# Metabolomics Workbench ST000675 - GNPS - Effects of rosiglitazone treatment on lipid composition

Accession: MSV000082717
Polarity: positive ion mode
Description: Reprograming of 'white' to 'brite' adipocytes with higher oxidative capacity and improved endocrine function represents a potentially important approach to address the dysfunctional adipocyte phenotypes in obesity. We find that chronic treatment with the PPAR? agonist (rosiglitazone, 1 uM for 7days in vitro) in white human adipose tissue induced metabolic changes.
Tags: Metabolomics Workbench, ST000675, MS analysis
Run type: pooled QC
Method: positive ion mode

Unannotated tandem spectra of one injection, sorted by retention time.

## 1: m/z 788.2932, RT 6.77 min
peakList = [
    (124.999, 4),
    (184.073, 100),
    (185.076, 24),
    (186.077, 6)
]

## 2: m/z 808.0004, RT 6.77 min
peakList = [
    (125.000, 2),
    (184.073, 48),
    (185.078, 3),
    (625.510, 4),
    (749.511, 9),
    (786.603, 100),
    (787.547, 3),
    (787.607, 100),
    (788.607, 24)
]

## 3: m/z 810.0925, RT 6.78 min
peakList = [
    (124.999, 3),
    (184.073, 100),
    (626.522, 3),
    (750.508, 3),
    (786.601, 3)
]

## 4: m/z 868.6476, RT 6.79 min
peakList = [
    (184.073, 16),
    (810.599, 100),
    (812.595, 4),
    (850.665, 2),
    (868.657, 24)
]

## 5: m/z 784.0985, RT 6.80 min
peakList = [
    (125.001, 4),
    (184.074, 100),
    (185.077, 7),
    (765.632, 2)
]

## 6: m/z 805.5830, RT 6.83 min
peakList = [
    (184.072, 15),
    (185.076, 4),
    (502.334, 9),
    (506.361, 10),
    (603.543, 3),
    (622.549, 2),
    (663.438, 4),
    (746.527, 6),
    (786.611, 3),
    (805.578, 100)
]

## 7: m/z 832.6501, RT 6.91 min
peakList = [
    (184.073, 19),
    (506.353, 2),
    (604.546, 8),
    (649.523, 10),
    (649.558, 5),
    (745.551, 8),
    (745.585, 10),
    (773.510, 16),
    (774.599, 100),
    (832.646, 44)
]

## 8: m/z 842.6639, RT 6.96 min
peakList = [
    (184.074, 32),
    (657.581, 6),
    (659.543, 12),
    (739.458, 11),
    (782.507, 23),
    (783.533, 50),
    (784.576, 6),
    (784.624, 4),
    (786.603, 100),
    (834.608, 4)
]

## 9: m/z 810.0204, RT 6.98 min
peakList = [
    (184.072, 100),
    (601.516, 7),
    (776.538, 4),
    (784.574, 15)
]

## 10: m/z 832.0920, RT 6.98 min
peakList = [
    (184.074, 10),
    (185.079, 6),
    (506.352, 7),
    (506.370, 5),
    (528.340, 12),
    (529.363, 5),
    (629.546, 4),
    (689.960, 5),
    (773.625, 7),
    (832.092, 100)
]

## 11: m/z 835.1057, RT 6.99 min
peakList = [
    (146.982, 6),
    (184.072, 8),
    (629.557, 19),
    (651.533, 98),
    (652.543, 8),
    (775.524, 100),
    (776.530, 5),
    (813.606, 6),
    (813.636, 5),
    (835.100, 25)
]

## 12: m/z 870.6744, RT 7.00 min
peakList = [
    (184.073, 11),
    (812.617, 100),
    (870.666, 25)
]

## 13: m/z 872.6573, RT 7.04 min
peakList = [
    (184.073, 13),
    (762.602, 1),
    (814.624, 11),
    (869.853, 1),
    (872.653, 100)
]

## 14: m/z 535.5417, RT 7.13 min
peakList = [
    (252.270, 9),
    (253.270, 5),
    (264.269, 82),
    (265.271, 100),
    (270.281, 2),
    (271.278, 2),
    (282.281, 11),
    (283.286, 12),
    (505.520, 3),
    (517.517, 20)
]

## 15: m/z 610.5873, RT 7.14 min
peakList = [
    (59.065, 8),
    (264.231, 3),
    (311.259, 8),
    (312.257, 3),
    (313.261, 7),
    (337.273, 3),
    (338.270, 6),
    (575.497, 100),
    (593.499, 6),
    (610.589, 38)
]

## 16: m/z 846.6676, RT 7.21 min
peakList = [
    (184.073, 19),
    (788.616, 100)
]

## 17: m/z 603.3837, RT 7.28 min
peakList = [
    (88.114, 100),
    (89.112, 13),
    (223.064, 10),
    (271.205, 11)
]

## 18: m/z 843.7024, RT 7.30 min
peakList = [
    (184.073, 67),
    (663.609, 15),
    (680.626, 13),
    (681.624, 40),
    (756.578, 9),
    (783.500, 11),
    (783.637, 15),
    (784.522, 23),
    (785.651, 100),
    (833.637, 12)
]

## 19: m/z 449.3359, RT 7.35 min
peakList = [
    (59.063, 21),
    (59.069, 8),
    (162.953, 8),
    (419.313, 68),
    (449.337, 100)
]

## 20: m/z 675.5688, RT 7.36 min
peakList = [
    (59.065, 21),
    (576.409, 6),
    (615.207, 10),
    (675.565, 100)
]

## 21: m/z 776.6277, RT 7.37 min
peakList = [
    (184.074, 100),
    (185.077, 35),
    (186.079, 25),
    (575.512, 5),
    (635.526, 7),
    (718.519, 3),
    (733.492, 3),
    (733.522, 13)
]

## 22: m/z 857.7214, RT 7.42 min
peakList = [
    (184.073, 22),
    (795.620, 2),
    (797.626, 5),
    (797.657, 3),
    (799.667, 100)
]

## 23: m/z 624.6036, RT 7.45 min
peakList = [
    (59.065, 16),
    (327.250, 47),
    (379.290, 17),
    (435.339, 32),
    (491.414, 18),
    (519.428, 14),
    (547.463, 17),
    (589.513, 100),
    (607.520, 13),
    (624.605, 79)
]

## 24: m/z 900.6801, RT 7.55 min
peakList = [
    (184.072, 17),
    (185.073, 1),
    (186.076, 2),
    (238.158, 3),
    (238.182, 1),
    (602.357, 4),
    (813.688, 16),
    (842.643, 6),
    (865.698, 1),
    (900.675, 100)
]

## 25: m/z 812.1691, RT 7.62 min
peakList = [
    (184.073, 69),
    (652.600, 25),
    (751.570, 25),
    (752.583, 32),
    (777.591, 24),
    (787.665, 88),
    (788.676, 68),
    (809.646, 100),
    (810.650, 83),
    (812.164, 59)
]

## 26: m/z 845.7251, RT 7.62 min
peakList = [
    (184.073, 19),
    (787.668, 100),
    (845.719, 16)
]

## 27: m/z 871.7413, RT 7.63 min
peakList = [
    (184.073, 17),
    (813.684, 100),
    (871.740, 14)
]

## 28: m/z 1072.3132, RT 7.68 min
peakList = [
    (281.051, 4),
    (341.013, 6),
    (355.069, 18),
    (371.104, 14),
    (429.076, 4),
    (429.094, 8),
    (445.119, 13),
    (503.108, 8),
    (1037.264, 15),
    (1072.307, 100)
]

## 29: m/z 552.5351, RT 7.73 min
peakList = [
    (252.273, 9),
    (264.267, 86),
    (282.281, 48),
    (534.523, 61),
    (552.527, 100)
]

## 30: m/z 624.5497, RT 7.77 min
peakList = [
    (325.275, 18),
    (327.291, 12),
    (337.273, 9),
    (339.289, 18),
    (589.519, 100),
    (607.525, 5),
    (624.558, 26)
]

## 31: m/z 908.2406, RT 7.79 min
peakList = [
    (266.996, 3),
    (281.049, 7),
    (297.080, 3),
    (341.017, 8),
    (355.068, 26),
    (371.100, 25),
    (429.090, 12),
    (445.119, 17),
    (519.139, 3),
    (908.240, 100)
]

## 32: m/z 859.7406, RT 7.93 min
peakList = [
    (184.073, 31),
    (602.528, 4),
    (640.596, 3),
    (676.562, 6),
    (764.591, 6),
    (796.693, 7),
    (799.124, 3),
    (799.633, 5),
    (801.690, 100),
    (842.627, 4)
]

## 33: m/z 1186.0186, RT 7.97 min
peakList = [
    (591.462, 4),
    (591.498, 25),
    (617.508, 100),
    (644.517, 4),
    (644.562, 2),
    (682.676, 2),
    (808.568, 3),
    (1186.001, 30)
]

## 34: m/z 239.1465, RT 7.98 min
peakList = [
    (105.033, 20),
    (127.057, 29),
    (155.043, 8),
    (163.075, 100),
    (170.084, 17),
    (179.125, 34),
    (197.097, 18)
]

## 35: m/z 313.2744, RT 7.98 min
peakList = [
    (59.070, 4),
    (65.041, 4),
    (91.055, 75),
    (121.027, 6),
    (149.024, 100),
    (205.088, 23),
    (239.069, 3),
    (257.248, 8),
    (296.180, 7),
    (313.273, 90)
]

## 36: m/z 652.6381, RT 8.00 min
peakList = [
    (355.286, 100),
    (379.288, 72),
    (407.314, 25),
    (435.342, 24),
    (519.439, 19),
    (547.478, 26),
    (575.498, 32),
    (575.514, 12),
    (617.552, 41),
    (635.536, 17)
]

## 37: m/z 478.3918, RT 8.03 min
peakList = [
    (88.113, 100),
    (281.057, 5)
]

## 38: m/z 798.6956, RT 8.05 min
peakList = [
    (264.269, 25),
    (282.282, 3),
    (391.283, 2),
    (588.614, 4),
    (600.607, 15),
    (602.625, 2),
    (618.618, 46),
    (636.632, 5),
    (780.673, 100),
    (798.684, 45)
]

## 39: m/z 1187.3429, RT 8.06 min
peakList = [
    (59.063, 2),
    (837.688, 9),
    (864.645, 6),
    (876.188, 22),
    (876.649, 4),
    (876.674, 4),
    (877.157, 9),
    (1155.943, 9),
    (1156.415, 2),
    (1187.353, 100)
]

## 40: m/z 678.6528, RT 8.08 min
peakList = [
    (59.064, 11),
    (379.282, 28),
    (381.303, 47),
    (407.314, 5),
    (461.365, 6),
    (573.482, 5),
    (601.519, 26),
    (661.530, 10),
    (661.553, 12),
    (678.650, 100)
]

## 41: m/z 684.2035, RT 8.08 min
peakList = [
    (147.069, 2),
    (207.036, 3),
    (221.085, 5),
    (281.050, 4),
    (341.015, 23),
    (355.071, 14),
    (400.985, 3),
    (429.086, 34),
    (651.125, 3),
    (684.199, 100)
]

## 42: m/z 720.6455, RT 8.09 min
peakList = [
    (59.063, 5),
    (100.113, 15),
    (149.027, 15),
    (313.149, 10),
    (321.214, 19),
    (322.220, 10),
    (369.349, 17),
    (579.529, 100),
    (660.496, 32),
    (720.637, 63)
]

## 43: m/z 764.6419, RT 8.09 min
peakList = [
    (263.235, 2),
    (465.368, 2),
    (467.374, 24),
    (491.376, 51),
    (575.501, 40),
    (577.519, 2),
    (579.499, 2),
    (579.533, 55),
    (663.451, 2),
    (764.636, 100)
]

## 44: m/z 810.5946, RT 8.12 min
peakList = [
    (184.072, 17),
    (669.615, 4),
    (810.605, 100)
]

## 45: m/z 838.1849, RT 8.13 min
peakList = [
    (654.614, 74),
    (655.619, 5),
    (778.612, 100),
    (779.614, 17),
    (838.184, 10)
]

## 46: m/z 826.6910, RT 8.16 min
peakList = [
    (184.074, 32),
    (527.369, 4),
    (601.532, 4),
    (654.618, 20),
    (685.624, 8),
    (767.572, 2),
    (778.604, 34),
    (808.705, 3),
    (809.631, 3),
    (815.694, 100)
]

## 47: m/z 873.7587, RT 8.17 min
peakList = [
    (184.072, 17),
    (810.683, 5),
    (813.608, 3),
    (815.699, 100),
    (815.792, 2),
    (828.683, 3)
]

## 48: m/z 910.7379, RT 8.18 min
peakList = [
    (184.074, 11),
    (837.678, 18),
    (850.667, 7),
    (852.681, 100),
    (854.660, 3)
]

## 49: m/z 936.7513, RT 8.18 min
peakList = [
    (184.073, 7),
    (837.683, 2),
    (851.679, 14),
    (851.717, 3),
    (878.701, 100)
]

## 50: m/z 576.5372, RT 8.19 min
peakList = [
    (102.128, 1),
    (165.091, 1),
    (427.316, 1),
    (559.388, 6),
    (559.505, 1),
    (576.533, 100)
]

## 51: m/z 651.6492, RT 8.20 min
peakList = [
    (59.064, 100),
    (102.126, 34),
    (261.114, 26),
    (261.120, 39),
    (484.477, 32),
    (564.420, 57),
    (616.522, 72),
    (616.546, 40),
    (633.590, 36),
    (633.616, 24)
]

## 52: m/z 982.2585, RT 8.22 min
peakList = [
    (281.052, 6),
    (297.081, 3),
    (341.020, 6),
    (355.071, 20),
    (371.103, 22),
    (429.087, 10),
    (445.122, 14),
    (503.110, 3),
    (519.133, 3),
    (982.255, 100)
]

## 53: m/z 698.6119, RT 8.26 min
peakList = [
    (88.112, 13),
    (243.209, 10),
    (295.224, 13),
    (369.354, 100),
    (370.358, 15),
    (370.382, 4),
    (401.348, 6),
    (513.254, 6),
    (583.537, 4),
    (698.602, 32)
]

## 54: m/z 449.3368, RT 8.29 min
peakList = [
    (59.063, 67),
    (59.086, 2),
    (449.338, 100)
]

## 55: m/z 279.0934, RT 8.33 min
peakList = [
    (98.977, 100),
    (149.021, 35),
    (158.996, 59),
    (159.019, 6),
    (159.034, 30),
    (171.030, 9),
    (201.047, 72),
    (205.090, 11),
    (219.015, 9),
    (219.055, 17)
]

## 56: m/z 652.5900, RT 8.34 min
peakList = [
    (252.267, 8),
    (262.120, 5),
    (339.288, 24),
    (353.300, 6),
    (579.537, 10),
    (616.630, 16),
    (617.545, 100),
    (617.591, 16),
    (634.611, 17),
    (634.642, 11)
]

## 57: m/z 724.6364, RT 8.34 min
peakList = [
    (88.113, 22),
    (165.088, 2),
    (282.282, 2),
    (371.359, 2),
    (656.323, 5),
    (661.553, 4),
    (664.465, 3),
    (689.569, 3),
    (722.338, 3),
    (724.628, 100)
]

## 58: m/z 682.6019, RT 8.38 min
peakList = [
    (59.061, 5),
    (383.332, 4),
    (385.317, 4),
    (491.416, 5),
    (553.319, 7),
    (623.616, 4),
    (664.650, 7),
    (665.433, 4),
    (665.464, 12),
    (682.608, 100)
]

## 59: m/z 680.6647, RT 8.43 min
peakList = [
    (59.064, 11),
    (381.302, 20),
    (383.317, 18),
    (409.331, 6),
    (463.378, 8),
    (547.468, 7),
    (575.501, 9),
    (607.384, 6),
    (663.455, 25),
    (680.666, 100)
]

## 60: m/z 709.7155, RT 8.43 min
peakList = [
    (88.114, 21),
    (264.268, 3),
    (341.233, 1),
    (586.599, 1),
    (594.513, 1),
    (604.615, 17),
    (622.607, 7),
    (632.630, 4),
    (646.601, 1),
    (709.720, 100)
]

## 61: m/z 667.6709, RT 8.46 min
peakList = [
    (264.268, 7),
    (339.291, 13),
    (340.293, 13),
    (367.325, 16),
    (368.323, 12),
    (604.602, 51),
    (622.605, 10),
    (622.628, 9),
    (632.569, 100),
    (650.583, 9)
]

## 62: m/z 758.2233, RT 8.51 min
peakList = [
    (147.065, 2),
    (221.084, 4),
    (281.051, 18),
    (326.965, 2),
    (341.018, 8),
    (355.070, 6),
    (415.037, 6),
    (429.089, 11),
    (503.107, 14),
    (758.222, 100)
]

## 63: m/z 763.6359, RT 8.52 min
peakList = [
    (59.064, 6),
    (184.076, 5),
    (283.049, 4),
    (343.015, 3),
    (344.016, 3),
    (369.350, 6),
    (370.354, 6),
    (419.048, 2),
    (703.567, 2),
    (763.626, 100)
]

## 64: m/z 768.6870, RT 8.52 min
peakList = [
    (88.082, 1),
    (88.113, 23),
    (184.071, 1),
    (551.512, 2),
    (604.438, 1),
    (627.515, 1),
    (666.504, 1),
    (686.575, 2),
    (768.686, 100)
]

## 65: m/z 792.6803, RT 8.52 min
peakList = [
    (88.112, 7),
    (369.354, 2),
    (491.361, 10),
    (491.383, 6),
    (493.386, 26),
    (495.394, 4),
    (519.402, 3),
    (577.518, 5),
    (603.540, 15),
    (792.675, 100)
]

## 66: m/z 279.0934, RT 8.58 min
peakList = [
    (98.976, 47),
    (121.031, 2),
    (149.023, 39),
    (158.997, 45),
    (159.034, 26),
    (201.049, 44),
    (219.013, 8),
    (219.050, 3),
    (219.096, 9),
    (279.094, 100)
]

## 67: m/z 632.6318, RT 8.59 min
peakList = [
    (83.083, 1),
    (121.103, 1),
    (263.240, 3),
    (266.282, 16),
    (268.297, 2),
    (268.303, 3),
    (284.293, 5),
    (614.623, 19),
    (614.692, 1),
    (632.635, 100)
]

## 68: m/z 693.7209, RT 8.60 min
peakList = [
    (88.115, 19),
    (262.247, 26),
    (262.267, 12),
    (338.276, 25),
    (396.362, 11),
    (606.630, 27),
    (630.623, 70),
    (648.627, 69),
    (658.586, 100),
    (693.722, 17)
]

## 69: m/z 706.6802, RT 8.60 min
peakList = [
    (333.282, 43),
    (385.347, 100),
    (407.318, 46),
    (411.345, 55),
    (433.332, 71),
    (547.473, 53),
    (573.489, 61),
    (671.559, 36),
    (689.563, 51),
    (706.683, 67)
]

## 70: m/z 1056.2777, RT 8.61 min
peakList = [
    (267.000, 3),
    (281.050, 6),
    (341.015, 5),
    (355.070, 14),
    (371.097, 17),
    (429.084, 9),
    (445.115, 12),
    (503.115, 2),
    (519.143, 1),
    (1056.268, 100)
]

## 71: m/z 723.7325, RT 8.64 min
peakList = [
    (88.114, 34),
    (264.267, 5),
    (320.226, 4),
    (369.352, 39),
    (370.356, 45),
    (618.621, 18),
    (636.630, 8),
    (688.591, 4),
    (706.584, 5),
    (723.732, 100)
]

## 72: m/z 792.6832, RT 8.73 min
peakList = [
    (88.113, 24),
    (184.065, 2),
    (308.287, 2),
    (387.290, 3),
    (493.378, 2),
    (607.574, 2),
    (651.524, 2),
    (792.683, 100)
]

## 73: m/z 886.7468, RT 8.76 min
peakList = [
    (259.206, 3),
    (569.466, 4),
    (571.472, 4),
    (573.488, 9),
    (575.503, 6),
    (595.471, 10),
    (597.485, 5),
    (833.702, 3),
    (851.713, 100),
    (886.742, 57)
]

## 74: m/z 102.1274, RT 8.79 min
peakList = [
    (57.073, 1),
    (58.069, 13),
    (60.048, 57),
    (60.086, 15),
    (72.083, 2),
    (74.099, 9),
    (102.130, 100)
]

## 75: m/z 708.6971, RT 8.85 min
peakList = [
    (59.064, 13),
    (409.332, 14),
    (411.347, 23),
    (435.346, 18),
    (463.380, 7),
    (491.406, 6),
    (547.479, 6),
    (575.506, 18),
    (603.538, 5),
    (708.697, 100)
]

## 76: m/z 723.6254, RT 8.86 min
peakList = [
    (74.098, 15),
    (264.269, 30),
    (614.626, 6),
    (632.633, 100),
    (650.640, 59),
    (663.436, 4),
    (663.465, 4),
    (706.482, 4),
    (706.503, 7),
    (723.617, 26)
]

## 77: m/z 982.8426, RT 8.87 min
peakList = [
    (88.113, 70),
    (603.555, 22),
    (605.524, 13),
    (623.506, 9),
    (672.620, 9),
    (919.715, 11),
    (919.745, 21),
    (929.776, 32),
    (947.745, 100),
    (965.724, 11)
]

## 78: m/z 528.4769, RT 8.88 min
peakList = [
    (100.111, 5),
    (165.094, 40),
    (205.125, 8),
    (429.375, 15),
    (528.474, 100)
]

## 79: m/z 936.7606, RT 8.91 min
peakList = [
    (337.271, 2),
    (573.485, 3),
    (575.501, 14),
    (599.506, 19),
    (601.520, 14),
    (619.481, 2),
    (621.491, 7),
    (901.726, 68),
    (918.750, 3),
    (936.751, 100)
]

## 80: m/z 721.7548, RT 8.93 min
peakList = [
    (59.064, 11),
    (88.114, 33),
    (369.349, 9),
    (370.357, 10),
    (397.280, 3),
    (580.535, 7),
    (634.650, 15),
    (658.651, 6),
    (676.650, 3),
    (721.754, 100)
]

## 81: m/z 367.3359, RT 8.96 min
peakList = [
    (88.114, 23),
    (131.084, 19),
    (145.103, 13),
    (147.120, 17),
    (175.145, 11),
    (224.114, 8),
    (266.181, 18),
    (280.097, 81),
    (280.196, 14),
    (367.338, 100)
]

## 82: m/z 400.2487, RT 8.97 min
peakList = [
    (74.097, 10),
    (88.114, 100)
]

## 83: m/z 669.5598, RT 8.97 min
peakList = [
    (135.120, 3),
    (147.115, 4),
    (161.130, 3),
    (175.145, 4),
    (247.240, 4),
    (273.260, 4),
    (301.220, 11),
    (367.337, 5),
    (369.353, 100),
    (669.559, 100)
]

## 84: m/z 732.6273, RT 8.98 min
peakList = [
    (120.997, 4),
    (369.353, 41),
    (445.290, 5),
    (628.640, 8),
    (646.648, 15),
    (669.552, 4),
    (674.632, 6),
    (714.624, 5),
    (715.592, 13),
    (732.624, 100)
]

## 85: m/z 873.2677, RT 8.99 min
peakList = [
    (59.063, 8),
    (184.073, 3),
    (575.511, 6),
    (855.711, 8),
    (855.759, 8),
    (873.273, 100)
]

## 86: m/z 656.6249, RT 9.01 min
peakList = [
    (252.986, 10),
    (309.047, 32),
    (369.359, 11),
    (439.386, 12),
    (549.289, 9),
    (591.385, 29),
    (621.417, 16),
    (621.574, 26),
    (621.597, 9),
    (656.627, 100)
]

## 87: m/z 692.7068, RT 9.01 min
peakList = [
    (59.064, 57),
    (88.112, 85),
    (337.270, 82),
    (347.167, 89),
    (403.238, 82),
    (404.234, 86),
    (577.486, 71),
    (601.505, 82),
    (601.526, 100),
    (657.553, 76)
]

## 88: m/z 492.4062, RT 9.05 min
peakList = [
    (102.129, 100),
    (251.042, 17),
    (307.107, 11),
    (363.172, 24),
    (369.013, 7),
    (411.091, 12),
    (419.238, 15),
    (475.177, 7),
    (475.297, 10),
    (492.404, 44)
]

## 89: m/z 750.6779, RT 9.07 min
peakList = [
    (59.067, 1),
    (88.073, 1),
    (88.113, 32),
    (369.353, 9),
    (478.385, 3),
    (709.365, 11),
    (709.393, 1),
    (733.537, 3),
    (748.184, 2),
    (750.670, 100)
]

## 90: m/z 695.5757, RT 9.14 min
peakList = [
    (253.257, 2),
    (309.237, 5),
    (327.232, 2),
    (327.254, 5),
    (367.330, 1),
    (369.353, 23),
    (579.524, 1),
    (580.538, 57),
    (695.586, 100)
]

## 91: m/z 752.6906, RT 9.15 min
peakList = [
    (59.064, 3),
    (60.075, 1),
    (60.085, 1),
    (88.114, 20),
    (365.153, 3),
    (366.153, 3),
    (383.153, 1),
    (553.524, 1),
    (752.685, 100)
]

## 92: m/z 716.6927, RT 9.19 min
peakList = [
    (59.064, 25),
    (578.511, 1),
    (711.571, 1),
    (716.692, 100)
]

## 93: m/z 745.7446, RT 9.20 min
peakList = [
    (88.078, 8),
    (88.112, 79),
    (369.344, 3),
    (369.366, 3),
    (604.546, 3),
    (687.553, 3),
    (687.577, 4),
    (745.747, 100)
]

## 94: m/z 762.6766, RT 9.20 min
peakList = [
    (463.378, 7),
    (465.393, 51),
    (491.410, 29),
    (519.439, 27),
    (545.458, 25),
    (573.488, 25),
    (601.518, 7),
    (680.621, 100),
    (702.595, 6),
    (745.638, 7)
]

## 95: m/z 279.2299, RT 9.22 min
peakList = [
    (98.976, 87),
    (121.029, 6),
    (149.024, 100),
    (158.998, 44),
    (159.035, 61),
    (201.046, 47),
    (205.087, 11),
    (219.056, 18),
    (219.092, 13),
    (279.233, 23)
]

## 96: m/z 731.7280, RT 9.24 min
peakList = [
    (74.098, 35),
    (184.074, 6),
    (345.243, 1),
    (369.349, 6),
    (370.355, 13),
    (640.627, 2),
    (671.576, 8),
    (671.609, 18),
    (731.725, 100)
]

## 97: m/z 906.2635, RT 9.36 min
peakList = [
    (221.086, 3),
    (281.052, 5),
    (341.016, 8),
    (355.066, 11),
    (429.088, 22),
    (592.541, 3),
    (623.511, 1),
    (870.762, 8),
    (870.799, 2),
    (906.258, 100)
]

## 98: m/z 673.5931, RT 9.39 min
peakList = [
    (147.116, 6),
    (149.135, 4),
    (161.132, 3),
    (229.190, 4),
    (243.213, 5),
    (259.242, 3),
    (305.249, 6),
    (367.338, 16),
    (369.352, 100),
    (673.589, 55)
]

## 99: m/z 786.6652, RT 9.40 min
peakList = [
    (184.072, 69),
    (207.997, 10),
    (513.409, 12),
    (527.413, 8),
    (563.506, 42),
    (577.517, 12),
    (603.533, 8),
    (685.547, 19),
    (699.479, 22),
    (786.659, 100)
]

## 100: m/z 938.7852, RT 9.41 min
peakList = [
    (577.519, 52),
    (601.512, 21),
    (603.535, 22),
    (617.517, 24),
    (627.552, 25),
    (639.495, 26),
    (903.743, 53),
    (921.734, 36),
    (921.762, 81),
    (938.792, 100)
]
